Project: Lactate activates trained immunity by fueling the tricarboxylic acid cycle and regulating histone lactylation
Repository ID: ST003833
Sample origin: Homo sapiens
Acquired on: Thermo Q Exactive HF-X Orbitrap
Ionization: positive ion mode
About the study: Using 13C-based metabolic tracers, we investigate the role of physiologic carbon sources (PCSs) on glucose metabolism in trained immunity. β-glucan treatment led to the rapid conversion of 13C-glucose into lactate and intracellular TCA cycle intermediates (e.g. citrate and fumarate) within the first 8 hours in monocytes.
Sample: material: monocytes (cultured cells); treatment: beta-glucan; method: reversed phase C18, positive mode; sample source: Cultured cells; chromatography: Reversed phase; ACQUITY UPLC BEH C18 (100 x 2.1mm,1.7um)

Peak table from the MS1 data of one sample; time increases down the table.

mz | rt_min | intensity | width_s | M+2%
1012.168 | 8.92 | 9.4e3 | 5 | -
914.573 | 8.92 | 8.3e3 | 6 | -
908.890 | 8.92 | 6.7e3 | 4 | -
711.407 | 8.92 | 1.3e4 | 2 | -
965.747 | 8.92 | 8.8e3 | 5 | -
1015.050 | 8.93 | 1.1e4 | 4 | -
1019.878 | 8.93 | 1.0e4 | 14 | -
1007.286 | 8.93 | 9.0e3 | 4 | -
1033.061 | 8.93 | 9.0e3 | 4 | -
1021.525 | 8.93 | 8.4e3 | 4 | -
659.401 | 8.93 | 6.3e3 | 3 | -
958.013 | 8.93 | 4.6e4 | 9 | -
704.488 | 8.93 | 2.7e4 | 3 | -
1024.293 | 8.93 | 2.6e4 | 8 | -
962.260 | 8.93 | 2.5e4 | 12 | -
959.493 | 8.93 | 2.4e4 | 14 | -
966.247 | 8.93 | 2.0e4 | 7 | -
962.511 | 8.93 | 1.8e4 | 11 | -
1017.052 | 8.93 | 1.7e4 | 9 | -
965.997 | 8.93 | 1.6e4 | 10 | -
968.274 | 8.93 | 1.2e4 | 3 | -
1014.698 | 8.93 | 1.1e4 | 5 | -
842.860 | 8.93 | 1.0e4 | 2 | -
761.842 | 8.93 | 9.1e3 | 6 | -
1021.700 | 8.93 | 8.8e3 | 4 | -
1027.290 | 8.93 | 8.7e3 | 4 | -
900.523 | 8.93 | 8.4e3 | 13 | -
1027.937 | 8.93 | 8.3e3 | 4 | -
646.370 | 8.93 | 8.1e3 | 4 | -
1015.642 | 8.95 | 6.4e4 | 39 | -
1020.583 | 8.95 | 1.4e4 | 7 | -
674.329 | 8.95 | 1.2e4 | 4 | -
1022.173 | 8.95 | 1.1e4 | 10 | -
967.053 | 8.95 | 8.9e3 | 4 | -
1009.875 | 8.96 | 1.9e4 | 14 | -
952.323 | 8.96 | 1.4e4 | 8 | -
1023.937 | 8.96 | 1.2e4 | 7 | -
954.270 | 8.96 | 1.1e4 | 12 | -
1016.291 | 8.96 | 9.0e3 | 6 | -
1010.052 | 8.97 | 1.1e4 | 10 | -
967.441 | 8.97 | 1.1e4 | 7 | -
1018.053 | 8.97 | 1.0e4 | 3 | -
1018.229 | 8.97 | 1.0e4 | 13 | -
1020.935 | 8.97 | 9.9e3 | 8 | -
1017.346 | 8.97 | 9.5e3 | 6 | -
1014.876 | 8.97 | 1.6e4 | 17 | -
1009.462 | 8.97 | 1.4e4 | 3 | -
1007.931 | 8.97 | 1.0e4 | 12 | -
1021.469 | 8.97 | 9.1e3 | 5 | -
965.604 | 8.97 | 8.7e3 | 2 | -
769.449 | 8.97 | 7.5e3 | 3 | -
1017.994 | 8.98 | 1.2e4 | 5 | -
675.372 | 8.99 | 3.5e4 | 4 | -
1009.816 | 8.99 | 1.6e4 | 11 | -
1017.698 | 8.99 | 1.2e4 | 7 | -
1026.526 | 8.99 | 9.2e3 | 8 | -
1040.532 | 8.99 | 9.2e3 | 5 | -
653.457 | 8.99 | 3.1e4 | 2 | -
930.511 | 8.99 | 1.7e4 | 25 | -
963.268 | 8.99 | 1.4e4 | 9 | -
1002.342 | 8.99 | 1.3e4 | 7 | -
1022.465 | 8.99 | 1.3e4 | 8 | -
1018.171 | 8.99 | 1.1e4 | 5 | -
1019.701 | 8.99 | 1.1e4 | 5 | -
1022.230 | 8.99 | 1.0e4 | 4 | -
1011.344 | 8.99 | 9.7e3 | 6 | -
878.575 | 8.99 | 9.0e3 | 3 | -
963.016 | 8.99 | 8.9e3 | 9 | -
1025.822 | 8.99 | 8.6e3 | 7 | -
1027.348 | 8.99 | 8.1e3 | 6 | -
1020.525 | 8.99 | 7.6e3 | 8 | -
842.861 | 8.99 | 6.7e3 | 3 | -
733.442 | 9.00 | 2.0e4 | 4 | -
762.352 | 9.00 | 1.9e4 | 3 | -
933.531 | 9.00 | 1.7e4 | 25 | -
834.528 | 9.00 | 1.7e4 | 6 | -
1025.057 | 9.00 | 1.4e4 | 10 | -
959.605 | 9.00 | 1.2e4 | 4 | -
733.476 | 9.00 | 1.0e4 | 3 | -
1018.408 | 9.00 | 9.6e3 | 7 | -
741.379 | 9.00 | 9.3e3 | 3 | -
1010.637 | 9.00 | 8.6e3 | 7 | -
650.403 | 9.00 | 8.6e3 | 5 | -
1013.229 | 9.00 | 8.4e3 | 7 | -
759.975 | 9.00 | 7.7e3 | 3 | -
1027.642 | 9.00 | 6.3e3 | 7 | -
685.441 | 9.02 | 1.1e5 | 4 | -
717.420 | 9.02 | 9.9e4 | 4 | -
709.442 | 9.02 | 6.6e4 | 3 | -
697.397 | 9.02 | 6.2e4 | 4 | -
695.396 | 9.02 | 4.9e4 | 3 | -
679.424 | 9.02 | 4.3e4 | 4 | -
721.397 | 9.02 | 3.9e4 | 3 | -
810.527 | 9.02 | 3.9e4 | 4 | -
719.397 | 9.02 | 2.6e4 | 3 | -
848.564 | 9.02 | 2.2e4 | 5 | -
701.344 | 9.02 | 2.2e4 | 4 | -
703.424 | 9.02 | 2.1e4 | 4 | -
739.402 | 9.02 | 1.3e4 | 4 | -
888.560 | 9.02 | 1.0e4 | 25 | -
760.119 | 9.02 | 9.9e3 | 9 | -
736.416 | 9.02 | 9.1e3 | 4 | -
1025.997 | 9.02 | 8.3e3 | 5 | -
1029.003 | 9.02 | 7.0e3 | 4 | -
663.460 | 9.03 | 4.8e4 | 5 | -
1020.640 | 9.03 | 1.1e4 | 10 | -
1016.523 | 9.03 | 1.0e4 | 6 | -
1026.232 | 9.03 | 1.0e4 | 3 | -
866.481 | 9.03 | 8.7e3 | 11 | -
708.489 | 9.04 | 1.4e5 | 3 | -
752.515 | 9.04 | 1.0e5 | 3 | 10
660.489 | 9.04 | 4.3e4 | 4 | -
704.515 | 9.04 | 2.5e4 | 6 | -
669.419 | 9.04 | 2.4e4 | 3 | -
1024.231 | 9.04 | 2.0e4 | 17 | -
647.436 | 9.04 | 1.8e4 | 3 | -
713.445 | 9.04 | 1.6e4 | 3 | -
748.543 | 9.04 | 1.3e4 | 2 | -
731.436 | 9.04 | 1.3e4 | 5 | -
691.463 | 9.04 | 1.3e4 | 3 | -
735.489 | 9.04 | 1.0e4 | 2 | -
1014.697 | 9.04 | 9.8e3 | 7 | -
853.504 | 9.04 | 7.1e3 | 7 | -
661.443 | 9.04 | 6.7e3 | 3 | -
796.542 | 9.05 | 5.6e4 | 4 | -
1017.758 | 9.05 | 1.5e4 | 9 | -
884.593 | 9.05 | 1.4e4 | 2 | -
1017.877 | 9.05 | 1.1e4 | 4 | -
943.471 | 9.05 | 1.0e4 | 3 | -
1012.228 | 9.05 | 9.8e3 | 7 | -
967.167 | 9.05 | 9.7e3 | 7 | -
1017.287 | 9.05 | 9.2e3 | 6 | -
1020.760 | 9.05 | 8.9e3 | 12 | -
1022.878 | 9.05 | 8.4e3 | 5 | -
701.388 | 9.06 | 3.3e4 | 3 | -
658.347 | 9.06 | 1.2e4 | 3 | -
1014.048 | 9.06 | 8.3e3 | 5 | -
1024.646 | 9.07 | 9.3e3 | 9 | -
1018.053 | 9.07 | 7.1e3 | 4 | -
791.578 | 9.08 | 1.4e4 | 36 | -
1002.403 | 9.08 | 1.2e4 | 3 | -
836.412 | 9.08 | 1.2e4 | 4 | -
1008.051 | 9.08 | 1.1e4 | 5 | -
1020.404 | 9.08 | 1.1e4 | 7 | -
753.440 | 9.08 | 8.5e3 | 2 | -
659.378 | 9.09 | 2.7e4 | 4 | -
778.463 | 9.09 | 1.1e4 | 6 | -
1020.286 | 9.09 | 9.7e3 | 4 | -
1008.639 | 9.09 | 9.2e3 | 4 | -
877.570 | 9.09 | 6.3e3 | 3 | -
642.603 | 9.10 | 3.7e4 | 2 | -
848.615 | 9.10 | 1.0e4 | 21 | -
743.432 | 9.10 | 9.5e3 | 4 | -
948.556 | 9.10 | 8.0e3 | 6 | -
1013.759 | 9.10 | 8.0e3 | 5 | -
765.410 | 9.10 | 7.6e3 | 3 | -
643.286 | 9.10 | 6.2e3 | 4 | -
754.574 | 9.10 | 6.1e3 | 8 | -
671.434 | 9.11 | 5.4e4 | 3 | -
693.416 | 9.11 | 3.3e4 | 4 | -
846.548 | 9.11 | 2.6e4 | 17 | -
657.255 | 9.11 | 1.4e4 | 11 | -
1016.819 | 9.11 | 1.1e4 | 6 | -
1018.699 | 9.11 | 8.7e3 | 3 | -
656.320 | 9.12 | 1.8e4 | 3 | -
959.384 | 9.12 | 1.7e4 | 8 | -
1023.879 | 9.12 | 1.5e4 | 3 | -
952.158 | 9.12 | 1.2e4 | 4 | -
645.299 | 9.12 | 1.2e4 | 13 | -
759.572 | 9.12 | 1.1e4 | 35 | -
812.420 | 9.13 | 4.1e4 | 6 | -
796.425 | 9.13 | 3.3e4 | 6 | -
782.409 | 9.13 | 1.3e4 | 3 | -
701.425 | 9.13 | 1.2e4 | 4 | -
834.402 | 9.13 | 1.2e4 | 6 | -
1024.763 | 9.13 | 9.2e3 | 4 | -
770.373 | 9.13 | 8.9e3 | 2 | -
806.444 | 9.13 | 7.9e3 | 4 | -
1015.410 | 9.14 | 1.1e4 | 4 | -
767.456 | 9.14 | 9.7e3 | 3 | -
703.426 | 9.14 | 8.3e3 | 6 | -
644.224 | 9.15 | 1.5e4 | 3 | -
818.408 | 9.15 | 1.2e4 | 5 | -
952.491 | 9.15 | 1.2e4 | 5 | -
860.544 | 9.15 | 9.7e3 | 6 | -
651.435 | 9.16 | 8.8e4 | 7 | -
681.444 | 9.16 | 3.2e4 | 7 | -
790.574 | 9.16 | 2.7e4 | 33 | -
685.393 | 9.16 | 2.4e4 | 3 | -
1023.764 | 9.16 | 1.5e4 | 7 | -
858.526 | 9.16 | 1.5e4 | 9 | -
734.569 | 9.16 | 1.4e4 | 29 | -
695.460 | 9.16 | 1.4e4 | 8 | -
655.254 | 9.16 | 1.3e4 | 11 | -
841.428 | 9.16 | 1.1e4 | 3 | -
849.507 | 9.16 | 1.0e4 | 14 | -
951.542 | 9.16 | 1.0e4 | 6 | -
813.544 | 9.16 | 9.7e3 | 9 | -
887.546 | 9.16 | 9.7e3 | 15 | -
890.588 | 9.16 | 9.5e3 | 6 | -
782.596 | 9.16 | 8.0e3 | 8 | -
766.413 | 9.16 | 6.6e3 | 3 | -
886.972 | 9.16 | 6.6e3 | 6 | -
797.589 | 9.17 | 1.7e5 | 21 | -
820.586 | 9.17 | 6.9e4 | 21 | -
668.561 | 9.17 | 3.8e4 | 19 | -
673.416 | 9.17 | 2.9e4 | 6 | -
720.590 | 9.17 | 2.6e4 | 44 | -
665.450 | 9.17 | 2.3e4 | 7 | -
721.476 | 9.17 | 2.1e4 | 6 | -
788.434 | 9.17 | 2.1e4 | 5 | -
830.571 | 9.17 | 2.0e4 | 36 | -
825.621 | 9.17 | 1.9e4 | 21 | -
914.516 | 9.17 | 1.9e4 | 11 | -
642.376 | 9.17 | 1.8e4 | 5 | -
744.591 | 9.17 | 1.6e4 | 16 | -
804.428 | 9.17 | 1.4e4 | 9 | -
656.294 | 9.17 | 1.4e4 | 3 | -
694.239 | 9.17 | 1.4e4 | 3 | -
830.666 | 9.17 | 1.3e4 | 12 | -
1009.873 | 9.17 | 1.2e4 | 3 | -
742.573 | 9.17 | 1.2e4 | 15 | -
760.640 | 9.17 | 1.2e4 | 17 | -
687.403 | 9.17 | 1.0e4 | 10 | -
873.567 | 9.17 | 1.0e4 | 8 | -
675.523 | 9.17 | 9.7e3 | 13 | -
655.566 | 9.17 | 8.6e3 | 11 | -
976.535 | 9.17 | 7.7e3 | 6 | -
891.520 | 9.17 | 7.3e3 | 9 | -
850.398 | 9.19 | 5.1e4 | 4 | -
705.579 | 9.19 | 1.0e4 | 9 | -
750.418 | 9.19 | 9.0e3 | 5 | -
822.599 | 9.20 | 1.7e5 | 11 | -
818.603 | 9.20 | 1.6e5 | 10 | -
768.587 | 9.20 | 1.4e5 | 15 | -
780.590 | 9.20 | 7.2e4 | 21 | -
710.327 | 9.20 | 7.0e4 | 8 | -
856.583 | 9.20 | 6.8e4 | 19 | -
792.588 | 9.20 | 5.9e4 | 12 | -
860.614 | 9.20 | 5.4e4 | 12 | -
818.568 | 9.20 | 5.4e4 | 17 | -
828.552 | 9.20 | 4.9e4 | 16 | -
808.584 | 9.20 | 4.8e4 | 30 | -
858.599 | 9.20 | 4.2e4 | 16 | -
832.584 | 9.20 | 4.2e4 | 16 | -
844.532 | 9.20 | 1.9e4 | 11 | -
651.535 | 9.20 | 1.8e4 | 19 | -
686.571 | 9.20 | 1.7e4 | 16 | -
784.585 | 9.20 | 1.5e4 | 16 | -
901.543 | 9.20 | 1.4e4 | 8 | -
876.501 | 9.20 | 1.1e4 | 13 | -
802.573 | 9.20 | 8.9e3 | 12 | -
842.563 | 9.20 | 8.2e3 | 6 | -
847.601 | 9.20 | 7.8e3 | 4 | -
770.605 | 9.22 | 1.2e5 | 36 | -
894.549 | 9.22 | 8.8e4 | 14 | -
732.408 | 9.22 | 8.1e4 | 5 | -
916.532 | 9.22 | 6.5e4 | 7 | -
892.532 | 9.22 | 5.6e4 | 13 | -
798.592 | 9.22 | 5.0e4 | 21 | -
821.588 | 9.22 | 4.4e4 | 37 | -
756.392 | 9.22 | 4.3e4 | 8 | -
852.450 | 9.22 | 4.2e4 | 6 | -
786.418 | 9.22 | 3.8e4 | 3 | -
794.605 | 9.22 | 3.6e4 | 11 | -
948.521 | 9.22 | 2.8e4 | 4 | -
964.516 | 9.22 | 2.6e4 | 4 | -
950.536 | 9.22 | 2.3e4 | 5 | -
966.531 | 9.22 | 2.3e4 | 6 | -
774.600 | 9.22 | 2.1e4 | 32 | -
770.424 | 9.22 | 2.0e4 | 7 | -
838.523 | 9.22 | 1.7e4 | 7 | -
890.518 | 9.22 | 1.6e4 | 13 | -
748.402 | 9.22 | 1.6e4 | 6 | -
716.374 | 9.22 | 1.5e4 | 4 | -
720.554 | 9.22 | 1.4e4 | 19 | -
715.365 | 9.22 | 1.3e4 | 11 | -
721.593 | 9.22 | 1.2e4 | 30 | -
853.504 | 9.22 | 1.2e4 | 8 | -
902.502 | 9.22 | 9.9e3 | 6 | -
812.412 | 9.24 | 7.8e4 | 6 | -
678.397 | 9.24 | 7.7e4 | 6 | -
753.371 | 9.24 | 4.2e4 | 5 | -
668.355 | 9.24 | 2.7e4 | 7 | -
718.355 | 9.24 | 2.4e4 | 5 | -
974.521 | 9.24 | 1.2e4 | 9 | -
674.503 | 9.27 | 9.1e4 | 5 | -
718.530 | 9.27 | 5.8e4 | 5 | -
836.454 | 9.27 | 2.7e4 | 16 | -
782.443 | 9.27 | 1.6e4 | 7 | -
664.345 | 9.31 | 1.9e5 | 9 | -
999.736 | 9.31 | 1.8e5 | 9 | -
1023.736 | 9.31 | 1.8e5 | 7 | -
772.423 | 9.31 | 1.7e5 | 7 | -
788.419 | 9.31 | 1.6e5 | 7 | -
712.253 | 9.31 | 1.2e5 | 9 | -
656.318 | 9.31 | 1.1e5 | 8 | 96
838.487 | 9.31 | 1.0e5 | 9 | -
708.258 | 9.31 | 5.7e4 | 7 | -
640.324 | 9.31 | 5.6e4 | 6 | -
677.355 | 9.31 | 5.5e4 | 8 | -
1035.639 | 9.31 | 4.8e4 | 11 | -
960.605 | 9.31 | 4.3e4 | 9 | -
780.427 | 9.31 | 3.7e4 | 7 | -
869.563 | 9.31 | 1.7e4 | 9 | -
952.545 | 9.31 | 1.2e4 | 17 | -
841.964 | 9.34 | 1.4e5 | 9 | -
745.449 | 9.34 | 1.1e5 | 13 | -
820.941 | 9.34 | 1.1e5 | 7 | -
685.417 | 9.34 | 9.2e4 | 7 | -
764.433 | 9.34 | 5.0e4 | 17 | -
882.467 | 9.34 | 4.6e4 | 13 | -
851.459 | 9.34 | 4.6e4 | 7 | -
864.492 | 9.34 | 3.3e4 | 10 | -
877.964 | 9.34 | 2.1e4 | 7 | -
854.964 | 9.37 | 1.7e5 | 9 | -
859.478 | 9.37 | 1.3e5 | 7 | -
1007.608 | 9.37 | 1.1e5 | 7 | -
866.463 | 9.37 | 9.4e4 | 7 | -
834.442 | 9.37 | 8.8e4 | 11 | -
846.977 | 9.37 | 7.0e4 | 11 | -
851.490 | 9.37 | 7.0e4 | 7 | -
671.438 | 9.37 | 7.0e4 | 7 | -
854.464 | 9.37 | 5.8e4 | 11 | -
833.440 | 9.37 | 3.9e4 | 7 | -
649.448 | 9.40 | 1.8e5 | 7 | -
776.572 | 9.40 | 1.6e5 | 9 | -
818.465 | 9.40 | 1.4e5 | 7 | -
1000.635 | 9.40 | 1.3e5 | 9 | -
693.474 | 9.40 | 1.2e5 | 7 | -
830.466 | 9.40 | 1.2e5 | 9 | -
809.941 | 9.40 | 1.1e5 | 7 | -
658.369 | 9.40 | 1.0e5 | 25 | -
828.449 | 9.40 | 9.6e4 | 7 | 44
826.488 | 9.40 | 9.3e4 | 13 | -
797.941 | 9.40 | 8.4e4 | 9 | -
812.455 | 9.40 | 8.1e4 | 7 | 54
670.392 | 9.40 | 7.8e4 | 7 | -
814.489 | 9.40 | 6.9e4 | 9 | -
737.501 | 9.40 | 6.7e4 | 7 | -
857.465 | 9.40 | 6.2e4 | 11 | -
724.402 | 9.40 | 4.9e4 | 11 | -
785.442 | 9.40 | 4.3e4 | 13 | -
781.526 | 9.40 | 4.2e4 | 11 | -
738.417 | 9.40 | 3.7e4 | 11 | -
892.480 | 9.40 | 3.1e4 | 7 | -
676.379 | 9.43 | 1.5e5 | 11 | -
722.423 | 9.43 | 1.2e5 | 9 | -
830.552 | 9.43 | 8.9e4 | 9 | -
714.395 | 9.43 | 8.0e4 | 23 | -
720.407 | 9.43 | 7.8e4 | 13 | -
934.530 | 9.43 | 7.4e4 | 13 | -
706.391 | 9.43 | 7.0e4 | 9 | -
920.548 | 9.43 | 6.4e4 | 20 | -
776.432 | 9.43 | 5.6e4 | 9 | -
762.417 | 9.43 | 5.4e4 | 7 | -
932.512 | 9.43 | 4.1e4 | 7 | -
750.416 | 9.43 | 3.6e4 | 9 | -
950.522 | 9.43 | 3.5e4 | 11 | -
936.544 | 9.43 | 3.4e4 | 20 | -
752.433 | 9.43 | 2.6e4 | 9 | -
853.568 | 9.43 | 1.6e4 | 7 | -
862.558 | 9.46 | 1.6e5 | 7 | -
802.992 | 9.46 | 1.1e5 | 15 | -
650.366 | 9.46 | 7.0e4 | 7 | -
696.407 | 9.46 | 4.1e4 | 9 | -
692.376 | 9.46 | 3.8e4 | 9 | -
798.527 | 9.46 | 2.4e4 | 7 | -
694.428 | 9.49 | 1.8e5 | 7 | -
924.521 | 9.49 | 1.6e5 | 9 | -
926.537 | 9.49 | 1.5e5 | 9 | -
690.396 | 9.49 | 1.5e5 | 16 | -
814.558 | 9.49 | 1.4e5 | 7 | -
678.396 | 9.49 | 1.4e5 | 9 | -
918.533 | 9.49 | 1.3e5 | 14 | -
656.355 | 9.49 | 1.2e5 | 11 | -
674.364 | 9.49 | 1.0e5 | 7 | -
802.451 | 9.49 | 9.3e4 | 17 | -
916.517 | 9.49 | 8.5e4 | 14 | -
664.382 | 9.49 | 8.2e4 | 13 | -
688.379 | 9.49 | 7.6e4 | 11 | -
905.557 | 9.49 | 7.5e4 | 13 | -
940.515 | 9.49 | 7.2e4 | 13 | -
802.622 | 9.49 | 7.1e4 | 13 | -
746.423 | 9.49 | 6.8e4 | 11 | -
804.466 | 9.49 | 6.1e4 | 9 | -
730.574 | 9.49 | 6.0e4 | 18 | -
876.483 | 9.49 | 4.3e4 | 18 | -
816.465 | 9.49 | 3.2e4 | 11 | -
735.426 | 9.49 | 2.9e4 | 11 | -
655.253 | 9.52 | 1.0e5 | 16 | -
662.366 | 9.52 | 9.9e4 | 9 | -
760.438 | 9.52 | 7.0e4 | 16 | -
898.505 | 9.52 | 4.5e4 | 16 | -
645.298 | 9.52 | 4.4e4 | 16 | -
659.249 | 9.52 | 3.3e4 | 12 | -
651.406 | 9.52 | 3.2e4 | 11 | -
808.970 | 9.55 | 1.4e5 | 16 | -
1034.615 | 9.55 | 6.1e4 | 14 | -
787.454 | 9.55 | 4.4e4 | 11 | -
